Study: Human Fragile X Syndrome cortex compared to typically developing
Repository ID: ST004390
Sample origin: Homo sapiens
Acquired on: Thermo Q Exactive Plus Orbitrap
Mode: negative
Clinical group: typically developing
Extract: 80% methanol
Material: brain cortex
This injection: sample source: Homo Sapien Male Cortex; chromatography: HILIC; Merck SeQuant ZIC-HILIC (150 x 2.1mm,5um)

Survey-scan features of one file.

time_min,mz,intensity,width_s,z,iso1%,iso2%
6.16,338.073,1.4e5,17,1,15,-
6.16,256.094,5.3e4,30,-,-,-
6.16,113.023,4.5e4,38,-,-,-
6.16,330.997,4.0e4,25,-,-,-
6.16,967.931,3.6e4,13,-,-,-
6.16,176.002,3.2e4,19,-,-,-
6.16,96.008,2.9e4,27,-,-,-
6.19,112.987,5.4e4,33,-,-,-
6.19,214.015,5.1e4,17,-,-,-
6.19,931.999,4.3e4,40,-,-,-
6.19,86.023,3.1e4,19,-,-,-
6.19,349.059,2.8e4,23,-,-,-
6.21,107.035,3.2e5,16,-,-,-
6.21,109.040,2.7e5,16,-,-,-
6.21,132.056,2.2e5,15,-,-,-
6.21,83.024,1.9e5,9,-,-,-
6.21,145.051,1.7e5,7,-,-,-
6.21,98.023,1.4e5,33,-,-,-
6.21,91.029,1.3e5,12,-,-,-
6.21,105.045,1.0e5,6,-,-,-
6.21,120.056,1.0e5,15,-,-,-
6.21,134.035,8.8e4,7,-,-,-
6.21,186.078,7.0e4,6,-,-,-
6.21,150.066,6.9e4,17,-,-,-
6.21,136.051,6.5e4,7,-,-,-
6.21,123.055,6.2e4,36,-,-,-
6.21,124.050,5.5e4,9,-,-,-
6.21,367.136,5.1e4,14,-,-,-
6.21,82.040,4.8e4,52,-,-,-
6.21,175.062,4.8e4,6,-,-,-
6.21,174.016,4.6e4,19,-,-,-
6.21,148.062,4.6e4,16,-,-,-
6.21,104.034,4.5e4,20,-,-,-
6.21,189.077,3.9e4,6,-,-,-
6.21,114.018,3.9e4,7,-,-,-
6.21,112.039,2.9e4,17,-,-,-
6.21,267.098,5.7e4,86,-,-,-
6.23,106.980,1.7e5,9,-,-,-
6.23,317.019,1.3e5,17,-,-,-
6.23,81.044,5.2e4,15,-,-,-
6.23,110.035,4.0e4,17,-,-,-
6.23,225.024,3.7e4,16,-,-,-
6.26,121.049,1.5e5,20,-,-,-
6.26,213.149,3.2e4,7,-,-,-
6.26,298.957,3.0e4,10,-,-,-
6.26,340.015,2.9e4,19,-,-,-
6.28,79.956,2.3e5,10,-,-,-
6.28,242.078,1.6e5,19,-,-,-
6.28,203.067,9.5e4,32,-,-,-
6.28,124.985,6.6e4,9,-,-,-
6.28,137.035,6.3e4,17,-,-,-
6.28,185.021,4.7e4,25,-,-,-
6.28,253.019,4.6e4,26,-,-,-
6.28,187.061,2.8e4,19,-,-,-
6.31,103.039,1.7e5,143,-,-,-
6.31,346.082,1.4e5,16,1,11,-
6.31,145.061,1.3e5,17,-,-,-
6.31,136.051,3.5e4,6,-,-,-
6.33,122.975,3.3e4,20,-,-,-
6.33,272.972,3.1e4,13,-,-,-
6.33,931.496,3.1e4,15,1,57,-
6.33,162.959,3.0e4,7,-,-,-
6.33,399.108,2.8e4,13,-,-,-
6.35,125.990,8.6e4,19,-,-,-
6.35,146.972,3.6e4,16,-,-,-
6.35,391.572,3.0e4,26,-,-,-
6.35,189.003,2.9e4,30,-,-,-
6.38,124.995,7.0e4,17,-,-,-
6.38,155.045,6.1e4,29,-,-,-
6.38,376.934,5.1e4,14,1,11,-
6.38,369.061,4.0e4,14,-,-,-
6.38,188.939,2.8e4,14,-,-,-
6.40,185.092,2.8e5,32,1,9,-
6.40,95.979,1.5e5,46,-,-,-
6.40,194.939,4.0e4,35,-,-,-
6.40,199.097,4.0e4,65,-,-,-
6.43,163.060,3.0e5,22,-,-,-
6.43,158.045,1.8e5,20,-,-,-
6.43,201.124,4.1e4,25,-,-,-
6.43,223.028,3.1e4,17,-,-,-
6.43,134.035,3.1e4,7,-,-,-
6.43,299.007,2.9e4,12,-,-,-
6.43,184.004,2.9e4,19,-,-,-
6.45,277.025,3.0e5,11,1,9,-
6.45,279.233,1.5e5,3,1,15,-
6.45,148.043,8.9e4,20,-,-,-
6.45,117.055,4.9e4,38,-,-,-
6.45,96.044,4.7e4,30,-,-,-
6.45,171.040,4.2e4,20,-,-,-
6.45,286.189,4.1e4,28,-,-,-
6.45,265.044,3.8e4,13,-,-,-
6.45,146.081,3.8e4,26,-,-,-
6.45,182.988,3.1e4,82,-,-,-
6.45,122.966,3.1e4,35,-,-,-
6.48,198.954,6.3e4,104,-,-,-
6.48,126.091,2.8e4,20,-,-,-
6.50,165.076,2.3e5,19,-,-,-
6.50,233.078,7.7e4,17,1,15,-
6.50,118.040,4.7e4,13,-,-,-
6.52,151.018,2.5e5,13,-,-,-
6.52,294.110,3.8e4,34,-,-,-
6.52,174.954,3.6e4,22,-,-,-
6.55,121.028,3.0e5,25,-,-,-
6.55,115.075,2.3e5,9,-,-,-
6.55,189.131,5.0e4,69,-,-,-
6.55,143.045,4.3e4,29,-,-,-
6.55,326.089,4.0e4,15,1,14,-
6.55,174.011,4.0e4,17,-,-,-
6.55,116.066,4.0e4,7,-,-,-
6.55,417.078,3.7e4,13,-,-,-
6.57,344.067,2.1e5,19,-,-,-
6.57,215.103,1.7e5,30,-,-,-
6.57,151.037,6.5e4,25,-,-,-
6.57,784.152,6.4e4,32,-,-,-
6.57,135.044,4.5e4,127,-,-,-
6.57,208.934,2.9e4,16,-,-,-
6.57,128.071,2.8e4,23,-,-,-
6.58,258.182,9.2e4,29,-,-,-
6.60,151.030,2.6e5,22,-,-,-
6.60,293.115,6.0e4,47,1,25,-
6.60,191.005,5.5e4,22,-,-,-
6.60,194.905,5.5e4,61,-,-,-
6.60,188.981,5.3e4,20,-,-,-
6.60,215.067,5.1e4,49,-,-,-
6.60,973.878,3.9e4,10,-,-,-
6.60,236.060,3.6e4,16,-,-,-
6.60,207.044,3.6e4,22,-,-,-
6.60,126.055,3.2e4,36,-,-,-
6.62,170.996,2.0e5,87,-,-,-
6.62,213.000,1.4e5,22,-,-,-
6.62,249.055,1.0e5,16,1,17,-
6.62,110.975,3.7e4,59,-,-,-
6.62,345.071,3.3e4,17,-,-,-
6.62,136.996,3.2e4,68,-,-,-
6.64,74.992,9.0e4,39,-,-,-
6.64,347.024,7.9e4,17,1,16,-
6.64,213.078,6.6e4,146,-,-,-
6.64,341.016,5.5e4,16,1,9,-
6.64,308.099,5.3e4,17,-,-,-
6.64,463.203,5.2e4,22,-,-,-
6.64,228.974,3.2e4,20,-,-,-
6.64,117.068,3.2e4,13,-,-,-
6.64,362.114,3.2e4,20,-,-,-
6.64,268.131,3.2e4,25,-,-,-
6.64,214.071,3.0e4,9,-,-,-
6.64,150.017,3.0e4,19,-,-,-
6.67,173.056,9.8e4,19,-,-,-
6.67,232.082,6.0e4,20,-,-,-
6.67,116.066,5.2e4,12,-,-,-
6.67,327.012,5.1e4,13,-,-,-
6.67,135.030,4.0e4,4,-,-,-
6.67,116.074,3.8e4,6,-,-,-
6.67,267.074,1.3e5,3,-,-,-
6.69,225.099,1.6e5,35,1,13,-
6.69,305.029,8.3e4,14,-,-,-
6.69,150.965,7.1e4,23,-,-,-
6.69,477.218,5.3e4,24,-,-,-
6.69,103.998,3.5e4,33,-,-,-
6.69,389.158,3.2e4,26,-,-,-
6.69,206.983,3.1e4,16,-,-,-
6.72,303.060,7.9e4,20,-,-,-
6.72,230.998,3.5e4,22,-,-,-
6.72,74.989,2.9e4,14,-,-,-
6.74,151.019,2.3e5,12,-,-,-
6.74,279.099,1.6e5,30,-,-,-
6.74,151.038,8.5e4,10,-,-,-
6.74,456.100,7.6e4,14,1,19,-
6.74,78.958,6.3e4,29,-,-,-
6.74,214.021,4.7e4,25,-,-,-
6.74,109.022,4.4e4,19,-,-,-
6.74,345.023,3.7e4,19,-,-,-
6.74,208.985,3.0e4,13,-,-,-
6.76,304.067,7.0e4,17,-,-,-
6.76,151.085,7.0e4,22,-,-,-
6.76,185.056,6.9e4,19,-,-,-
6.76,133.991,4.3e4,100,-,-,-
6.76,259.087,4.0e4,20,-,-,-
6.76,135.030,3.8e4,6,-,-,-
6.76,372.971,3.5e4,29,1,13,-
6.76,434.118,3.3e4,16,-,-,-
6.76,133.014,3.1e4,23,-,-,-
6.77,294.994,4.9e4,29,-,-,-
6.79,96.976,1.1e5,174,-,-,-
6.79,417.182,4.0e4,25,1,31,-
6.79,168.049,3.4e4,30,-,-,-
6.81,145.050,7.0e4,14,-,-,-
6.81,157.050,4.1e4,22,-,-,-
6.81,82.040,3.0e4,19,-,-,-
6.81,149.060,2.9e4,58,-,-,-
6.84,261.088,6.8e4,25,-,-,-
6.84,150.041,5.3e4,19,-,-,-
6.84,280.102,3.7e4,5,-,-,-
6.86,74.992,9.6e4,13,-,-,-
6.86,151.039,4.2e4,7,-,-,-
6.86,151.006,3.5e4,9,-,-,-
6.86,172.046,3.4e4,13,-,-,-
6.88,220.102,7.1e4,29,-,-,-
6.88,258.921,6.6e4,27,-,-,-
6.88,228.051,3.2e4,14,-,-,-
6.88,317.112,3.2e4,9,-,-,-
